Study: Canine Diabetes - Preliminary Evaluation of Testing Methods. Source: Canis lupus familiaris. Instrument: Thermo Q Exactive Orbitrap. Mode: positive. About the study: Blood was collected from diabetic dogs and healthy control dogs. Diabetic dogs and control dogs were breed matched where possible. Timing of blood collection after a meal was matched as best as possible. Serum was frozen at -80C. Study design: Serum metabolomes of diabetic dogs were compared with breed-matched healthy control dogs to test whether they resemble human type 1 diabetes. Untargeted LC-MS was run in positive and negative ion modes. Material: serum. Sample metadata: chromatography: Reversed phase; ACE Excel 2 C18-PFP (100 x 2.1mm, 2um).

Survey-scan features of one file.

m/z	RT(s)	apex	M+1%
73.0648	454	2.4e5	-
102.0609	454	2.0e5	-
152.0358	454	1.7e5	-
224.0910	455	5.1e5	14
83.5168	455	1.9e5	-
103.0314	455	3.0e5	-
250.1100	455	3.1e5	10
164.0370	455	2.6e5	-
130.5088	455	1.9e5	-
190.1069	456	2.1e5	-
109.5214	456	2.0e5	-
183.1124	456	7.7e5	8
172.0962	456	2.1e5	-
211.1069	456	1.8e5	-
169.0854	456	2.0e5	-
289.0783	456	2.0e5	-
88.0232	457	2.3e5	-
147.0305	457	2.0e5	-
261.1221	457	9.4e5	-
84.0636	457	7.8e5	-
267.0967	457	1.7e5	-
163.0520	457	1.3e6	-
134.0929	457	2.5e5	-
232.1169	457	1.7e5	-
243.0528	457	7.6e5	-
77.0381	457	2.7e5	-
305.0206	457	2.4e5	-
205.4035	457	1.9e5	-
143.0721	458	9.4e5	15
151.5440	458	5.2e5	-
190.0828	458	4.1e5	-
249.0597	458	2.8e5	-
651.2221	458	2.7e5	-
113.0353	458	2.6e5	-
292.0672	458	2.3e5	-
158.0836	458	2.1e5	-
289.0489	458	1.4e6	15
144.0805	458	1.3e6	15
74.0235	458	1.3e6	-
230.0971	458	1.1e6	22
115.0530	458	8.0e5	-
170.0602	458	6.0e5	-
142.5389	458	5.0e5	-
163.5540	458	3.0e5	-
173.0704	458	2.3e5	-
346.1539	458	2.2e5	-
224.0702	458	5.8e5	-
204.0899	458	4.8e5	-
162.1095	458	4.1e5	-
142.0647	458	3.6e5	-
447.1321	458	3.4e5	27
237.0861	458	3.1e5	-
203.0820	458	2.9e5	-
206.0199	458	2.6e5	-
221.0923	458	6.7e5	-
157.0757	458	3.6e5	-
219.0748	458	1.9e5	-
89.5066	458	9.9e5	-
70.0124	458	9.7e5	-
111.5406	459	9.3e5	-
217.0959	459	6.2e5	-
120.0443	459	4.1e5	-
158.0593	459	2.3e5	-
138.0546	459	4.7e5	-
358.2058	459	2.0e5	-
215.1247	459	2.8e5	-
186.9558	460	2.1e5	-
83.5168	461	1.8e5	-
124.0755	461	2.8e5	-
79.0178	461	5.0e5	-
194.1170	461	2.0e5	16
264.1417	462	2.4e5	-
226.1044	462	2.0e5	-
83.5168	462	1.9e5	-
388.2530	462	9.0e5	18
185.1280	462	8.2e5	11
393.2083	462	2.1e5	19
152.5335	463	2.2e5	-
195.1124	463	1.7e5	-
113.9634	463	3.2e5	-
243.1821	463	2.4e5	40
174.1121	464	4.5e5	8
111.1166	464	2.3e5	10
97.5144	465	3.2e5	-
88.0756	465	2.3e5	-
102.0064	466	2.2e5	-
83.5169	466	2.0e5	-
82.0221	467	5.7e5	-
77.9985	467	1.7e5	-
228.0624	468	1.9e5	15
158.0961	468	6.7e5	15
83.5168	468	2.0e5	-
70.0124	469	1.2e6	-
130.1588	469	1.2e6	9
175.1073	469	4.6e5	7
132.1016	469	3.5e5	6
402.2324	469	1.7e5	-
97.9913	470	5.4e5	-
79.0178	470	4.6e5	-
88.0756	470	2.4e5	-
